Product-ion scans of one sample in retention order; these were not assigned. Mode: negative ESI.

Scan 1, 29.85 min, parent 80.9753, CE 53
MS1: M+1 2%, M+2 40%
* 62.202 / 990
* 78.910 / 1000

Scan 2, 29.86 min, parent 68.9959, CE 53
* 60.275 / 1000

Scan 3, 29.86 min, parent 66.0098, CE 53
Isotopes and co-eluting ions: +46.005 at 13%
* 51.797 / 14
* 53.305 / 16
* 55.984 / 14
* 59.341 / 14
* 66.010 / 1000

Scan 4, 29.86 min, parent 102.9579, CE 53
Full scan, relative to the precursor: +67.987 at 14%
* 55.720 / 677
* 61.988 / 846
* 66.620 / 642
* 80.315 / 771
* 80.673 / 741
* 85.704 / 718
* 91.992 / 1000
* 96.737 / 668

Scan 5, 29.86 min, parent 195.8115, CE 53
* 53.946 / 329
* 61.989 / 577
* 73.993 / 313
* 79.948 / 326
* 96.994 / 336
* 160.843 / 1000

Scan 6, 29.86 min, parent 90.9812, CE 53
* 59.466 / 825
* 60.295 / 872
* 60.354 / 1000
* 64.114 / 817
* 72.382 / 825
* 72.553 / 918
* 85.741 / 882

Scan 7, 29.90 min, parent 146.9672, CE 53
* 61.988 / 1000

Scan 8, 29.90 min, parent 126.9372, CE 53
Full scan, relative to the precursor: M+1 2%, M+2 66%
* 53.062 / 55
* 82.946 / 1000
* 88.884 / 60

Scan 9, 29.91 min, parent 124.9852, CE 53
* 55.100 / 34
* 61.988 / 1000
* 71.510 / 38
* 94.775 / 41
* 96.961 / 144

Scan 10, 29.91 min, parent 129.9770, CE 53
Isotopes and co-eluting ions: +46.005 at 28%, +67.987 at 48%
* 53.057 / 67
* 54.614 / 65
* 61.878 / 67
* 61.988 / 1000
* 66.390 / 70
* 126.472 / 89

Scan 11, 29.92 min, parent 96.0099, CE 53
* 50.003 / 353
* 68.014 / 1000
* 91.992 / 308
* 96.010 / 284

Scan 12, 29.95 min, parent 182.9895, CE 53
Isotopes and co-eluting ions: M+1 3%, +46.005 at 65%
* 68.996 / 1000
* 112.987 / 284

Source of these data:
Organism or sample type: Mus musculus
MS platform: Thermo Q Exactive Orbitrap
Sample: dose: 3 µg per mouse; material: duodenum intestinal content; treatment: intracerebroventricular leptin; time: 4 h after injection; sample source: Intestinal content; treatment group: Leptin
Data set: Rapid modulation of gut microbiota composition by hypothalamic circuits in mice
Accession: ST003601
